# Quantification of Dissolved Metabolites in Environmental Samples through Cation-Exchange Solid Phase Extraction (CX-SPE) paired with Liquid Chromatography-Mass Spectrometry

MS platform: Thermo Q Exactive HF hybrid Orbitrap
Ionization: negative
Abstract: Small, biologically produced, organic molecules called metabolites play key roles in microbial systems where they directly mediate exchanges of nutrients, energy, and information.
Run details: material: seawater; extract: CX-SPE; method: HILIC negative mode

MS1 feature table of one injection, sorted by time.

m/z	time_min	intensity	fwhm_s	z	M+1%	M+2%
223.073	20.96	3.9e4	80	-	-	-
61.017	20.98	1.1e5	5	-	-	-
87.008	20.98	1.1e5	138	-	-	-
110.024	20.98	9.6e4	115	-	-	-
156.943	20.98	8.3e4	92	-	-	-
212.131	20.98	6.1e4	14	-	-	-
178.934	20.98	5.2e4	94	-	-	-
61.004	20.98	4.5e4	15	-	-	-
99.044	20.99	3.7e4	47	-	-	-
129.091	21.01	1.0e5	199	-	-	-
139.937	21.01	4.0e4	39	-	-	-
61.027	21.03	5.2e4	10	-	-	-
207.052	21.06	3.7e4	15	-	-	-
197.083	21.09	4.5e4	8	-	-	-
119.048	21.09	4.2e4	17	-	-	-
115.075	21.11	1.5e5	241	-	-	-
91.021	21.11	1.1e5	280	-	-	-
61.027	21.12	7.0e4	28	-	-	-
124.039	21.12	4.5e4	101	-	-	-
141.000	21.14	1.2e5	13	-	-	-
227.092	21.14	7.0e4	16	-	-	-
137.940	21.16	2.0e5	110	-	-	-
160.051	21.19	3.0e5	21	-	-	-
111.019	21.19	2.9e5	65	-	-	-
119.024	21.19	2.8e5	83	-	-	-
133.040	21.19	2.7e5	21	-	-	-
161.046	21.19	2.7e5	39	-	-	-
146.035	21.19	2.5e5	28	-	-	-
164.046	21.19	2.5e5	82	-	-	-
202.073	21.19	2.4e5	27	-	-	-
173.046	21.19	2.4e5	21	-	-	-
114.019	21.19	2.3e5	123	-	-	-
198.078	21.19	2.3e5	28	-	-	-
127.050	21.19	2.0e5	36	-	-	-
96.056	21.19	2.0e5	50	-	-	-
123.019	21.19	1.9e5	84	-	-	-
138.030	21.19	1.9e5	27	-	-	-
135.056	21.19	1.8e5	45	-	-	-
120.019	21.19	1.7e5	23	-	-	-
184.062	21.19	1.7e5	21	-	-	-
135.030	21.19	1.6e5	22	-	-	-
179.057	21.19	1.6e5	22	-	-	-
84.019	21.19	1.6e5	37	-	-	-
188.057	21.19	1.5e5	11	-	-	-
205.073	21.19	1.4e5	50	-	-	-
104.024	21.19	1.4e5	16	-	-	-
117.020	21.19	1.3e5	22	-	-	-
176.046	21.19	1.3e5	10	-	-	-
210.078	21.19	1.2e5	28	-	-	-
151.062	21.19	1.2e5	63	-	-	-
183.067	21.19	1.2e5	27	-	-	-
191.094	21.19	1.2e5	82	-	-	-
164.082	21.19	1.1e5	88	-	-	-
135.067	21.19	1.1e5	27	-	-	-
204.089	21.19	1.1e5	51	-	-	-
141.030	21.19	1.1e5	22	-	-	-
142.040	21.19	1.0e5	44	-	-	-
203.093	21.19	1.0e5	63	-	-	-
156.056	21.19	1.0e5	27	-	-	-
159.030	21.19	1.0e5	27	-	-	-
230.105	21.19	9.9e4	10	-	-	-
149.035	21.19	9.8e4	21	-	-	-
165.041	21.19	9.5e4	34	-	-	-
95.060	21.19	9.4e4	23	-	-	-
219.088	21.19	9.4e4	20	-	-	-
199.062	21.19	9.0e4	36	-	-	-
255.100	21.19	8.6e4	20	-	-	-
115.029	21.19	8.3e4	22	-	-	-
217.073	21.19	8.3e4	22	-	-	-
229.084	21.19	8.3e4	4	-	-	-
176.057	21.19	8.3e4	12	-	-	-
147.056	21.19	8.2e4	6	-	-	-
169.051	21.19	8.1e4	44	-	-	-
156.041	21.19	7.8e4	21	-	-	-
218.068	21.19	7.6e4	21	-	-	-
123.030	21.19	7.2e4	8	-	-	-
155.045	21.19	7.2e4	53	-	-	-
192.077	21.19	7.0e4	11	-	-	-
226.073	21.19	6.7e4	44	-	-	-
96.044	21.19	6.5e4	30	-	-	-
181.073	21.19	6.4e4	21	-	-	-
125.071	21.19	6.0e4	63	-	-	-
212.018	21.19	5.9e4	40	-	-	-
127.014	21.19	5.9e4	5	-	-	-
227.105	21.19	5.6e4	34	-	-	-
206.068	21.19	5.4e4	20	-	-	-
139.014	21.19	5.3e4	28	-	-	-
170.047	21.19	5.2e4	43	-	-	-
153.066	21.19	4.9e4	16	-	-	-
179.093	21.19	4.6e4	33	-	-	-
267.100	21.19	4.6e4	24	-	-	-
143.045	21.19	4.4e4	25	-	-	-
216.089	21.21	1.8e5	21	-	-	-
174.078	21.21	8.5e4	21	-	-	-
94.040	21.21	7.5e4	37	-	-	-
190.062	21.21	6.5e4	21	-	-	-
167.046	21.21	4.9e4	30	-	-	-
215.068	21.21	4.3e4	86	-	-	-
93.018	21.21	3.8e4	18	-	-	-
101.060	21.22	2.1e5	520	-	-	-
542.800	21.22	4.0e4	9	-	-	-
87.044	21.24	1.5e5	103	-	-	-
151.051	21.24	1.2e5	21	-	-	-
100.003	21.24	9.6e4	84	-	-	-
126.030	21.24	9.2e4	36	-	-	-
87.019	21.24	8.1e4	102	-	-	-
162.030	21.24	8.1e4	67	-	-	-
157.011	21.24	6.2e4	23	-	-	-
174.042	21.24	5.0e4	24	-	-	-
246.898	21.24	4.5e4	85	-	-	-
152.082	21.24	4.4e4	20	-	-	-
124.014	21.24	4.1e4	5	-	-	-
159.011	21.24	3.8e4	22	-	-	-
122.043	21.24	3.8e4	5	-	-	-
178.062	21.25	1.5e5	22	-	-	-
134.071	21.25	1.4e5	90	-	-	-
222.915	21.25	7.0e4	43	-	-	-
139.062	21.25	4.7e4	90	-	-	-
187.081	21.25	4.0e4	34	-	-	-
297.244	21.25	3.9e4	6	-	-	-
360.889	21.25	3.6e4	8	-	-	-
400.868	21.27	2.1e5	88	-	-	-
214.080	21.27	2.0e5	29	-	-	-
61.036	21.27	5.6e4	30	-	-	-
93.019	21.27	4.2e4	16	-	-	-
394.852	21.27	3.9e4	8	-	-	-
61.002	21.29	2.3e5	4	-	-	-
141.000	21.29	1.3e5	7	-	-	-
109.941	21.29	7.6e4	42	-	-	-
194.057	21.29	4.9e4	40	-	-	-
118.004	21.29	4.6e4	34	-	-	-
82.960	21.29	4.0e4	23	-	-	-
206.163	21.29	3.7e4	18	-	-	-
90.970	21.30	2.5e5	240	-	-	-
244.906	21.30	1.1e5	228	-	-	-
61.027	21.30	5.9e4	10	-	-	-
145.040	21.30	4.2e4	18	-	-	-
190.955	21.30	4.1e4	59	-	-	-
88.039	21.30	3.8e4	31	-	-	-
114.935	21.32	7.7e4	8	-	-	-
230.068	21.32	6.1e4	44	-	-	-
100.039	21.37	1.8e5	174	-	-	-
115.014	21.37	8.0e4	22	-	-	-
182.057	21.37	6.9e4	21	-	-	-
71.013	21.37	6.7e4	121	-	-	-
188.082	21.37	5.0e4	20	-	-	-
119.946	21.37	3.6e4	8	-	-	-
123.067	21.38	4.8e4	84	-	-	-
112.003	21.40	6.3e4	23	-	-	-
120.032	21.40	3.9e4	5	-	-	-
134.864	21.40	3.6e4	14	-	-	-
94.992	21.42	2.9e5	134	-	-	-
118.008	21.42	4.0e4	67	-	-	-
123.901	21.43	1.1e5	80	-	-	-
220.084	21.43	6.6e4	14	-	-	-
153.030	21.43	6.6e4	32	-	-	-
253.085	21.43	3.8e4	20	-	-	-
195.067	21.43	3.7e4	8	-	-	-
139.050	21.45	2.0e5	36	-	-	-
94.004	21.45	1.8e5	14	-	-	-
110.043	21.45	1.6e5	56	1	13	61
193.073	21.45	1.4e5	82	-	-	-
135.019	21.45	1.2e5	22	-	-	-
108.039	21.45	1.2e5	82	-	-	-
154.061	21.45	9.8e4	24	-	-	-
225.089	21.45	9.2e4	27	-	-	-
172.051	21.45	8.7e4	29	-	-	-
227.093	21.45	7.1e4	9	-	-	-
232.084	21.45	7.0e4	22	-	-	-
168.041	21.45	7.0e4	33	-	-	-
135.038	21.45	5.7e4	21	-	-	-
96.019	21.45	5.6e4	22	-	-	-
144.019	21.45	5.5e4	32	-	-	-
112.014	21.45	5.3e4	64	-	-	-
137.071	21.45	4.9e4	31	-	-	-
202.062	21.45	4.7e4	11	-	-	-
158.055	21.45	4.7e4	20	-	-	-
234.100	21.45	4.5e4	34	-	-	-
201.089	21.45	4.1e4	20	-	-	-
161.035	21.45	3.7e4	7	-	-	-
113.035	21.47	2.4e5	22	-	-	-
166.062	21.47	2.3e5	63	-	-	-
96.008	21.47	1.9e5	83	-	-	-
94.029	21.47	1.8e5	86	-	-	-
330.871	21.47	1.1e5	85	-	-	-
158.035	21.47	8.5e4	22	-	-	-
162.078	21.47	8.5e4	36	-	-	-
207.088	21.47	7.5e4	13	-	-	-
164.057	21.47	6.6e4	33	-	-	-
141.066	21.47	6.3e4	21	-	-	-
262.908	21.47	6.0e4	83	-	-	-
211.277	21.47	6.0e4	6	-	-	-
110.071	21.47	5.4e4	42	-	-	-
148.062	21.47	5.2e4	63	-	-	-
102.019	21.47	4.6e4	21	-	-	-
176.065	21.47	4.5e4	14	-	-	-
83.032	21.47	4.2e4	13	-	-	-
142.061	21.47	4.2e4	33	-	-	-
188.046	21.47	4.0e4	28	-	-	-
216.053	21.47	3.8e4	11	-	-	-
114.935	21.48	6.9e4	8	-	-	-
168.077	21.48	6.7e4	49	-	-	-
93.045	21.48	6.2e4	27	-	-	-
212.877	21.48	5.6e4	7	-	-	-
190.081	21.48	4.1e4	29	-	-	-
98.035	21.50	1.5e5	22	-	-	-
115.050	21.50	7.2e4	33	-	-	-
126.019	21.50	5.8e4	25	-	-	-
119.035	21.50	4.6e4	11	-	-	-
111.008	21.51	4.2e4	20	-	-	-
